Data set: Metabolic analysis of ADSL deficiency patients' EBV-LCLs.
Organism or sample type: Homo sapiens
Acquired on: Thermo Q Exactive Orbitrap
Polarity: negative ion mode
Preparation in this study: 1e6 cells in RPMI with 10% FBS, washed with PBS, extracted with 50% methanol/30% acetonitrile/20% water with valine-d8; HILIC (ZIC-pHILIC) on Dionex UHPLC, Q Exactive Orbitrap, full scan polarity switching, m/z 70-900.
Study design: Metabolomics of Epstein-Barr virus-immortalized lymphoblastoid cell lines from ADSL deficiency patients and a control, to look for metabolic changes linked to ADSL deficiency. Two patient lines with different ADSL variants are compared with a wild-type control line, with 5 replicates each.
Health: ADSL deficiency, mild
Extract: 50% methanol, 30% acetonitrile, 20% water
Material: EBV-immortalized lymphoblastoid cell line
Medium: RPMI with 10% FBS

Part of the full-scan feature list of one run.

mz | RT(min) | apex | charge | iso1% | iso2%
166.054 | 10.60 | 2.6e6 | - | - | -
218.067 | 10.63 | 6.6e6 | 1 | 10 | -
328.059 | 10.63 | 2.1e6 | 1 | 11 | 5
121.030 | 10.63 | 1.2e6 | - | - | -
306.077 | 10.67 | 8.3e7 | 1 | 10 | 4
152.535 | 10.67 | 1.7e6 | 2 | 12 | -
84.009 | 10.67 | 1.3e6 | - | - | -
272.089 | 10.67 | 6.7e5 | 1 | 13 | -
74.025 | 10.69 | 1.0e6 | - | - | -
74.025 | 10.71 | 8.7e5 | - | - | -
73.030 | 10.71 | 5.6e5 | - | - | -
146.046 | 10.73 | 1.5e8 | 1 | 0 | 1
102.056 | 10.73 | 9.2e6 | 1 | 4 | -
128.035 | 10.73 | 8.7e6 | 1 | 6 | -
147.049 | 10.73 | 8.5e6 | 1 | 2 | -
168.028 | 10.73 | 4.1e6 | 1 | 6 | -
91.022 | 10.73 | 1.9e6 | - | - | -
88.040 | 10.73 | 9.4e5 | - | - | -
188.056 | 10.75 | 5.9e6 | 1 | 7 | -
315.081 | 10.75 | 1.9e6 | 1 | 16 | -
123.902 | 10.75 | 9.9e5 | - | - | -
662.103 | 10.77 | 4.1e6 | 1 | 23 | 7
540.054 | 10.77 | 1.3e6 | 1 | 21 | -
175.025 | 10.77 | 1.0e6 | 1 | 6 | -
138.020 | 10.77 | 8.9e5 | - | - | -
231.062 | 10.77 | 8.2e5 | - | - | -
337.063 | 10.79 | 6.5e5 | - | - | -
204.051 | 10.81 | 9.1e5 | 1 | 7 | -
121.041 | 10.81 | 8.5e5 | 1 | 9 | -
101.061 | 10.83 | 2.6e6 | - | - | -
121.030 | 10.83 | 1.1e6 | - | - | -
320.011 | 10.83 | 6.3e5 | 1 | 15 | 9
166.054 | 10.86 | 2.2e6 | - | - | -
100.986 | 10.88 | 2.3e6 | - | - | -
214.049 | 10.88 | 1.7e6 | 1 | 5 | -
95.980 | 10.88 | 5.8e5 | - | - | -
84.009 | 10.92 | 1.0e6 | - | - | -
172.958 | 10.94 | 4.4e6 | - | - | -
154.947 | 10.94 | 6.1e5 | - | - | -
194.906 | 10.96 | 9.5e5 | - | - | -
138.020 | 11.02 | 8.9e5 | - | - | -
154.012 | 11.05 | 1.5e6 | 1 | 4 | -
165.019 | 11.05 | 1.1e6 | 1 | 9 | -
121.030 | 11.05 | 1.1e6 | 1 | 10 | -
287.050 | 11.05 | 1.0e6 | 1 | 7 | -
132.030 | 11.07 | 6.4e7 | 1 | 5 | 1
88.040 | 11.07 | 1.9e6 | 1 | 5 | -
115.004 | 11.07 | 9.5e5 | 1 | 3 | -
103.999 | 11.07 | 6.7e5 | - | - | -
114.020 | 11.07 | 6.6e5 | - | - | -
174.041 | 11.09 | 1.7e7 | 1 | 7 | 1
130.051 | 11.09 | 7.4e5 | - | - | -
122.985 | 11.09 | 6.3e5 | - | - | -
96.970 | 11.13 | 7.1e6 | - | - | -
87.045 | 11.13 | 1.5e6 | - | - | -
123.902 | 11.13 | 9.6e5 | - | - | -
228.064 | 11.13 | 6.7e5 | - | - | -
244.059 | 11.15 | 1.1e7 | 1 | 7 | 2
182.059 | 11.15 | 5.1e6 | 1 | 5 | -
152.012 | 11.15 | 8.2e5 | - | - | -
78.959 | 11.17 | 7.1e5 | - | - | -
84.009 | 11.21 | 1.2e6 | - | - | -
102.056 | 11.21 | 1.1e6 | - | - | -
94.981 | 11.23 | 1.2e7 | - | - | -
169.098 | 11.23 | 1.5e6 | 1 | 8 | -
121.030 | 11.23 | 1.0e6 | - | - | -
123.902 | 11.23 | 7.2e5 | - | - | -
145.062 | 11.23 | 6.3e5 | - | - | -
166.054 | 11.30 | 1.9e6 | - | - | -
144.976 | 11.30 | 6.3e5 | - | - | -
341.109 | 11.32 | 2.0e6 | 1 | 14 | 3
112.041 | 11.32 | 8.1e5 | - | - | -
114.056 | 11.34 | 5.9e5 | - | - | -
123.902 | 11.36 | 6.8e5 | - | - | -
94.981 | 11.38 | 1.2e7 | - | - | -
166.015 | 11.38 | 2.7e6 | 1 | 7 | -
122.025 | 11.38 | 1.2e6 | 1 | 7 | -
95.980 | 11.38 | 6.6e5 | - | - | -
116.929 | 11.40 | 6.5e5 | - | - | -
154.947 | 11.42 | 6.8e5 | - | - | -
172.958 | 11.44 | 5.3e6 | - | - | -
232.925 | 11.44 | 6.4e5 | - | - | -
117.019 | 11.51 | 7.3e6 | 1 | 4 | 1
138.020 | 11.51 | 8.5e5 | - | - | -
147.030 | 11.57 | 7.1e6 | 1 | 5 | 1
129.019 | 11.57 | 8.1e5 | - | - | -
323.029 | 11.57 | 6.7e5 | 1 | 10 | -
138.020 | 11.59 | 9.1e5 | - | - | -
359.120 | 11.65 | 2.3e6 | 1 | 13 | 3
161.046 | 11.65 | 1.3e6 | 1 | 6 | -
179.056 | 11.68 | 3.8e7 | 1 | 7 | 1
145.014 | 11.68 | 7.4e6 | 1 | 6 | -
101.024 | 11.68 | 2.4e6 | 1 | 5 | -
215.033 | 11.68 | 8.9e5 | 1 | 9 | 33
242.052 | 11.68 | 8.2e5 | - | - | -
170.997 | 11.68 | 7.1e5 | - | - | -
606.075 | 11.72 | 1.3e7 | 1 | 19 | 5
302.534 | 11.72 | 1.9e6 | 2 | 20 | -
628.057 | 11.72 | 1.4e6 | 1 | 21 | 6
123.902 | 11.72 | 6.4e5 | - | - | -
121.030 | 11.82 | 9.9e5 | - | - | -
347.040 | 11.91 | 1.0e6 | 1 | 13 | -
116.929 | 11.93 | 7.7e5 | - | - | -
100.986 | 11.95 | 2.6e6 | - | - | -
138.020 | 11.95 | 8.8e5 | - | - | -
194.906 | 11.99 | 2.3e6 | - | - | -
333.060 | 11.99 | 1.8e6 | 1 | 10 | 3
146.046 | 11.99 | 6.3e5 | - | - | -
96.960 | 12.06 | 1.4e6 | - | - | -
194.937 | 12.08 | 6.2e5 | - | - | -
103.999 | 12.08 | 6.0e5 | - | - | -
123.902 | 12.08 | 5.8e5 | - | - | -
89.025 | 12.10 | 1.6e6 | - | - | -
133.009 | 12.10 | 7.2e5 | - | - | -
426.023 | 12.12 | 6.6e6 | 1 | 10 | 3
133.014 | 12.14 | 1.3e8 | 1 | 4 | 1
115.004 | 12.14 | 9.6e6 | 1 | 5 | 1
78.959 | 12.14 | 8.7e6 | - | - | -
230.991 | 12.14 | 1.8e6 | 1 | 4 | -
152.927 | 12.16 | 7.8e5 | - | - | -
524.000 | 12.16 | 7.6e5 | - | - | -
129.092 | 12.18 | 6.3e5 | - | - | -
101.061 | 12.20 | 2.4e6 | - | - | -
91.022 | 12.22 | 2.0e6 | - | - | -
138.020 | 12.22 | 9.2e5 | - | - | -
96.979 | 12.22 | 7.0e5 | - | - | -
610.801 | 12.24 | 6.3e5 | - | - | -
96.970 | 12.27 | 1.4e8 | - | - | -
176.936 | 12.27 | 2.5e7 | 1 | 0 | 2
412.883 | 12.27 | 1.8e6 | - | - | -
512.823 | 12.27 | 1.4e6 | 1 | 8 | 9
414.847 | 12.27 | 1.3e6 | - | - | -
158.925 | 12.27 | 6.4e5 | - | - | -
194.946 | 12.29 | 6.0e7 | 1 | 0 | 2
292.924 | 12.29 | 1.5e7 | - | - | -
174.947 | 12.29 | 7.1e6 | - | - | -
254.914 | 12.29 | 5.1e6 | - | - | -
216.929 | 12.29 | 4.0e6 | - | - | -
390.901 | 12.29 | 2.3e6 | - | - | -
314.906 | 12.29 | 2.2e6 | - | - | -
334.880 | 12.29 | 2.1e6 | - | - | -
118.952 | 12.29 | 1.4e6 | - | - | -
236.903 | 12.29 | 8.6e5 | - | - | -
488.878 | 12.29 | 7.7e5 | - | - | -
152.986 | 12.29 | 6.1e5 | - | - | -
98.974 | 12.31 | 1.2e6 | - | - | -
198.918 | 12.31 | 6.9e5 | - | - | -
87.045 | 12.33 | 1.5e6 | - | - | -
510.860 | 12.33 | 6.7e5 | - | - | -
96.973 | 12.35 | 1.1e6 | - | - | -
136.962 | 12.35 | 9.9e5 | - | - | -
314.881 | 12.37 | 6.7e5 | - | - | -
118.952 | 12.39 | 1.2e6 | - | - | -
96.970 | 12.41 | 1.2e8 | - | - | -
168.991 | 12.41 | 2.5e6 | 1 | 3 | -
266.968 | 12.41 | 7.7e5 | - | - | -
84.009 | 12.43 | 1.2e6 | - | - | -
87.045 | 12.48 | 1.5e6 | - | - | -
180.952 | 12.48 | 5.7e5 | - | - | -
565.049 | 12.52 | 4.1e6 | 1 | 19 | 6
115.040 | 12.52 | 5.7e5 | - | - | -
100.986 | 12.56 | 1.9e6 | - | - | -
175.036 | 12.60 | 6.2e5 | - | - | -
121.030 | 12.62 | 9.8e5 | - | - | -
96.961 | 12.64 | 3.4e6 | - | - | -
118.952 | 12.64 | 9.4e5 | - | - | -
100.986 | 12.66 | 2.2e6 | - | - | -
87.045 | 12.66 | 1.5e6 | - | - | -
96.970 | 12.69 | 6.8e7 | - | - | -
93.035 | 12.69 | 3.6e6 | - | - | -
89.025 | 12.69 | 1.1e6 | - | - | -
196.895 | 12.71 | 8.6e6 | - | - | -
121.030 | 12.71 | 9.5e5 | - | - | -
197.895 | 12.71 | 9.1e5 | 1 | 13 | -
194.937 | 12.73 | 1.4e6 | - | - | -
138.020 | 12.73 | 8.2e5 | - | - | -
168.981 | 12.75 | 4.1e6 | 1 | 3 | 4
96.960 | 12.77 | 4.3e6 | - | - | -
84.009 | 12.77 | 1.3e6 | - | - | -
402.996 | 12.85 | 1.7e6 | 1 | 11 | 3
89.025 | 12.85 | 1.0e6 | - | - | -
96.970 | 12.87 | 3.8e7 | - | - | -
138.020 | 12.87 | 7.6e5 | - | - | -
100.986 | 12.90 | 2.4e6 | - | - | -
96.960 | 12.92 | 3.5e6 | - | - | -
184.986 | 12.92 | 1.2e6 | 1 | 4 | -
200.986 | 12.94 | 2.7e6 | 1 | 7 | -
101.061 | 12.96 | 2.6e6 | - | - | -
170.997 | 12.98 | 7.3e5 | - | - | -
138.020 | 13.00 | 8.3e5 | - | - | -
138.971 | 13.08 | 1.7e6 | - | - | -
103.999 | 13.08 | 5.8e5 | - | - | -
505.989 | 13.10 | 5.8e6 | 1 | 12 | 3
527.956 | 13.10 | 6.3e5 | 1 | 27 | 17
371.539 | 13.15 | 7.9e5 | 2 | 29 | -
89.025 | 13.17 | 1.0e6 | - | - | -
96.960 | 13.25 | 3.3e6 | - | - | -
129.019 | 13.27 | 3.9e6 | 1 | 5 | -
111.009 | 13.27 | 8.7e5 | 1 | 6 | -
85.030 | 13.27 | 8.0e5 | - | - | -
173.009 | 13.29 | 9.8e6 | 1 | 7 | 1
166.975 | 13.29 | 1.3e6 | 1 | 4 | -
111.009 | 13.34 | 8.6e5 | 1 | 6 | -
115.077 | 13.36 | 1.8e6 | - | - | -
133.014 | 13.42 | 1.7e6 | - | - | -
129.020 | 13.42 | 8.6e5 | - | - | -
96.970 | 13.46 | 1.3e7 | - | - | -
89.025 | 13.48 | 1.0e6 | - | - | -
116.929 | 13.50 | 6.6e5 | - | - | -
133.014 | 13.52 | 1.7e6 | - | - | -
94.981 | 13.57 | 5.6e6 | - | - | -
78.959 | 13.57 | 8.1e5 | - | - | -
138.020 | 13.59 | 8.6e5 | - | - | -
191.020 | 13.67 | 7.5e6 | 1 | 7 | 1
115.077 | 13.74 | 1.7e6 | - | - | -
94.981 | 13.76 | 5.9e6 | - | - | -
121.030 | 13.76 | 9.4e5 | - | - | -
78.959 | 13.76 | 6.7e5 | - | - | -
482.962 | 13.80 | 8.9e5 | 1 | 12 | -
133.014 | 13.80 | 8.5e5 | - | - | -
138.020 | 13.82 | 8.1e5 | - | - | -
272.884 | 13.86 | 7.4e5 | - | - | -
78.959 | 13.86 | 6.2e5 | - | - | -
100.986 | 13.97 | 2.6e6 | - | - | -
78.959 | 14.01 | 6.1e5 | - | - | -
138.020 | 14.24 | 7.9e5 | - | - | -
138.020 | 14.37 | 8.3e5 | - | - | -
194.906 | 14.39 | 6.9e6 | - | - | -
116.929 | 14.39 | 6.2e6 | - | - | -
94.981 | 14.39 | 6.1e6 | - | - | -
195.906 | 14.39 | 1.1e6 | 1 | 6 | -
134.895 | 14.39 | 7.7e5 | - | - | -
117.929 | 14.39 | 7.1e5 | - | - | -
93.035 | 14.63 | 3.4e6 | - | - | -
100.986 | 14.65 | 2.8e6 | - | - | -
90.971 | 14.82 | 2.0e6 | - | - | -
320.063 | 14.84 | 1.7e6 | 1 | 12 | 3
96.970 | 15.03 | 4.1e6 | - | - | -
89.025 | 15.20 | 9.0e5 | - | - | -
94.981 | 15.33 | 6.4e6 | - | - | -
90.971 | 15.69 | 2.1e6 | - | - | -
172.958 | 15.75 | 1.4e6 | - | - | -
173.104 | 15.80 | 4.4e6 | 1 | 6 | -
94.981 | 15.84 | 6.1e6 | - | - | -
90.971 | 15.84 | 2.1e6 | - | - | -
90.971 | 15.90 | 2.2e6 | - | - | -
94.981 | 16.05 | 5.7e6 | - | - | -
100.986 | 16.05 | 2.9e6 | - | - | -
94.981 | 16.09 | 5.6e6 | 1 | 1 | -
96.970 | 16.11 | 2.8e6 | - | - | -
94.981 | 16.28 | 5.6e6 | - | - | -
89.025 | 16.35 | 9.4e5 | - | - | -
94.993 | 16.39 | 5.5e5 | - | - | -
115.077 | 16.52 | 1.6e6 | - | - | -
94.993 | 16.64 | 5.6e5 | - | - | -
96.970 | 16.69 | 2.4e6 | - | - | -
90.971 | 16.71 | 2.4e6 | - | - | -
144.976 | 16.81 | 8.1e5 | - | - | -
94.993 | 16.81 | 6.5e5 | - | - | -
100.986 | 16.83 | 3.5e6 | - | - | -
156.943 | 16.85 | 5.8e5 | - | - | -
89.025 | 16.88 | 9.1e5 | - | - | -
100.986 | 16.98 | 3.5e6 | - | - | -
115.077 | 17.05 | 1.6e6 | - | - | -
144.975 | 17.07 | 8.5e5 | - | - | -
89.025 | 17.11 | 9.3e5 | - | - | -
94.993 | 17.11 | 6.9e5 | - | - | -
100.986 | 17.13 | 3.8e6 | - | - | -
90.971 | 17.13 | 2.5e6 | - | - | -
100.986 | 17.26 | 4.0e6 | - | - | -
100.986 | 17.36 | 4.1e6 | - | - | -
89.025 | 17.38 | 9.7e5 | - | - | -
96.970 | 17.43 | 2.0e6 | - | - | -
100.986 | 17.49 | 4.7e6 | - | - | -
94.993 | 17.53 | 7.1e5 | - | - | -
90.971 | 17.55 | 2.5e6 | - | - | -
100.986 | 17.64 | 5.4e6 | - | - | -
115.077 | 17.64 | 1.6e6 | - | - | -
94.993 | 17.68 | 7.5e5 | - | - | -
100.986 | 17.70 | 5.7e6 | - | - | -
94.993 | 17.75 | 7.4e5 | - | - | -
90.971 | 17.77 | 2.4e6 | - | - | -
140.978 | 17.85 | 1.2e6 | - | - | -
89.025 | 17.87 | 9.4e5 | - | - | -
116.929 | 17.87 | 7.7e5 | - | - | -
156.943 | 17.98 | 1.3e6 | - | - | -
143.108 | 17.98 | 9.3e5 | - | - | -
121.030 | 17.98 | 8.2e5 | - | - | -
84.991 | 17.98 | 7.2e5 | - | - | -
101.061 | 18.00 | 2.2e6 | - | - | -
96.988 | 18.00 | 1.6e6 | - | - | -
91.022 | 18.02 | 1.7e6 | - | - | -
87.045 | 18.02 | 1.2e6 | - | - | -
84.009 | 18.04 | 8.2e5 | - | - | -
138.020 | 18.04 | 7.3e5 | - | - | -
222.915 | 18.06 | 8.3e5 | - | - | -
250.940 | 18.06 | 6.1e5 | - | - | -
328.880 | 18.06 | 5.8e5 | - | - | -
246.943 | 18.08 | 9.4e5 | - | - | -
296.919 | 18.08 | 8.1e5 | - | - | -
262.908 | 18.08 | 6.4e5 | - | - | -
162.960 | 18.10 | 6.5e7 | 1 | 1 | 1
228.932 | 18.10 | 5.0e7 | 1 | 3 | 1
334.897 | 18.10 | 2.2e7 | 1 | 4 | 2
166.957 | 18.10 | 2.1e7 | 1 | 2 | 1
294.904 | 18.10 | 2.0e7 | 1 | 4 | -
122.968 | 18.10 | 1.6e7 | - | - | -
268.925 | 18.10 | 9.3e6 | 1 | 3 | 2
140.978 | 18.10 | 7.9e6 | 1 | 2 | -
312.915 | 18.10 | 7.2e6 | 1 | 4 | 2
272.922 | 18.10 | 5.3e6 | 1 | 4 | -
367.883 | 18.10 | 3.9e6 | 1 | 5 | -
96.988 | 18.10 | 2.5e6 | - | - | -
824.727 | 18.10 | 1.3e6 | 1 | 14 | -
171.960 | 18.10 | 8.7e5 | - | - | -
124.002 | 18.10 | 8.0e5 | - | - | -
100.986 | 18.12 | 5.5e7 | 1 | 1 | -
184.968 | 18.12 | 2.6e7 | 1 | 3 | 1
188.939 | 18.12 | 2.3e7 | 1 | 2 | 1
400.868 | 18.12 | 1.9e7 | 1 | 5 | 2
206.950 | 18.12 | 1.1e7 | 1 | 2 | 2
440.861 | 18.12 | 5.9e6 | 1 | 6 | 3
347.886 | 18.12 | 5.2e6 | - | - | -
506.833 | 18.12 | 4.3e6 | 1 | 7 | 3
612.798 | 18.12 | 3.3e6 | 1 | 8 | 5
202.953 | 18.12 | 1.9e6 | - | - | -
546.826 | 18.12 | 1.9e6 | 1 | 7 | -
256.927 | 18.12 | 1.4e6 | - | - | -
356.905 | 18.12 | 1.3e6 | 1 | 4 | -
362.892 | 18.12 | 6.4e5 | - | - | -
204.971 | 18.12 | 6.4e5 | - | - | -
718.762 | 18.12 | 6.0e5 | - | - | -
187.955 | 18.12 | 5.8e5 | - | - | -
484.851 | 18.14 | 2.3e6 | 1 | 9 | 5
378.887 | 18.14 | 1.8e6 | 1 | 3 | -
150.962 | 18.14 | 6.4e5 | - | - | -
144.975 | 18.16 | 1.4e7 | 1 | 3 | 1
80.012 | 18.16 | 6.2e6 | 1 | 3 | -
190.955 | 18.16 | 1.8e6 | - | - | -
84.991 | 18.16 | 1.1e6 | - | - | -
168.973 | 18.16 | 8.1e5 | - | - | -
100.986 | 18.19 | 5.6e7 | 1 | 1 | 1
355.873 | 18.21 | 6.8e5 | 1 | 14 | -
350.871 | 18.23 | 2.8e6 | 1 | 4 | 8
416.843 | 18.23 | 2.6e6 | 1 | 6 | 6
139.976 | 18.23 | 1.3e6 | - | - | -
456.835 | 18.23 | 9.6e5 | - | - | -
522.807 | 18.23 | 7.9e5 | - | - | -
408.856 | 18.23 | 7.8e5 | - | - | -
628.772 | 18.23 | 5.5e5 | - | - | -
310.878 | 18.25 | 3.7e6 | 1 | 4 | 8
244.906 | 18.29 | 6.4e6 | 1 | 3 | 7
288.896 | 18.29 | 1.0e6 | - | - | -
204.913 | 18.31 | 8.9e6 | 1 | 2 | 7
178.934 | 18.31 | 5.0e6 | 1 | 1 | 6
138.942 | 18.31 | 3.2e6 | - | - | -
366.844 | 18.31 | 9.0e5 | - | - | -
432.816 | 18.31 | 7.2e5 | - | - | -
182.931 | 18.33 | 5.4e6 | 1 | 3 | 7
326.852 | 18.33 | 1.7e6 | 1 | 4 | 10
156.952 | 18.33 | 8.1e5 | - | - | -
200.942 | 18.36 | 3.4e6 | 1 | 2 | 7
260.880 | 18.36 | 2.7e6 | 1 | 3 | 15
118.958 | 18.36 | 1.1e6 | - | - | -
304.870 | 18.36 | 7.8e5 | - | - | -
138.942 | 18.38 | 2.9e6 | - | - | -
220.887 | 18.40 | 6.4e6 | 1 | 3 | 15
72.970 | 18.40 | 2.0e6 | - | - | -
115.077 | 18.40 | 1.4e6 | - | - | -
342.826 | 18.40 | 8.4e5 | - | - | -
87.045 | 18.42 | 1.3e6 | - | - | -
276.854 | 18.42 | 1.3e6 | 1 | 3 | 23
320.844 | 18.42 | 8.7e5 | - | - | -
194.908 | 18.42 | 6.4e5 | - | - | -
160.949 | 18.44 | 1.0e7 | 1 | 3 | 7
139.976 | 18.44 | 7.4e6 | - | - | -
95.986 | 18.44 | 5.1e6 | 1 | 1 | 7
198.905 | 18.44 | 3.3e6 | 1 | 2 | 16
236.861 | 18.44 | 2.8e6 | - | - | -
216.916 | 18.44 | 9.0e5 | - | - | -
84.009 | 18.44 | 8.8e5 | - | - | -
238.859 | 18.44 | 5.7e5 | - | - | -
116.960 | 18.46 | 1.8e7 | 1 | 1 | 7
72.970 | 18.46 | 2.5e6 | - | - | -
90.971 | 18.46 | 1.7e6 | - | - | -
154.915 | 18.46 | 1.3e6 | - | - | -
85.030 | 18.46 | 6.0e5 | - | - | -
260.906 | 18.46 | 5.7e5 | - | - | -
161.046 | 18.48 | 3.4e7 | - | - | -
113.025 | 18.48 | 3.5e6 | - | - | -
101.024 | 18.48 | 2.0e6 | - | - | -
159.030 | 18.48 | 1.1e6 | - | - | -
125.024 | 18.48 | 1.0e6 | - | - | -
172.917 | 18.48 | 9.6e5 | - | - | -
99.009 | 18.48 | 8.3e5 | - | - | -
141.019 | 18.48 | 7.1e5 | 1 | 6 | -
94.993 | 18.48 | 7.0e5 | - | - | -
141.974 | 18.48 | 5.7e5 | - | - | -
94.993 | 18.63 | 8.2e5 | - | - | -
94.993 | 18.70 | 9.1e5 | - | - | -
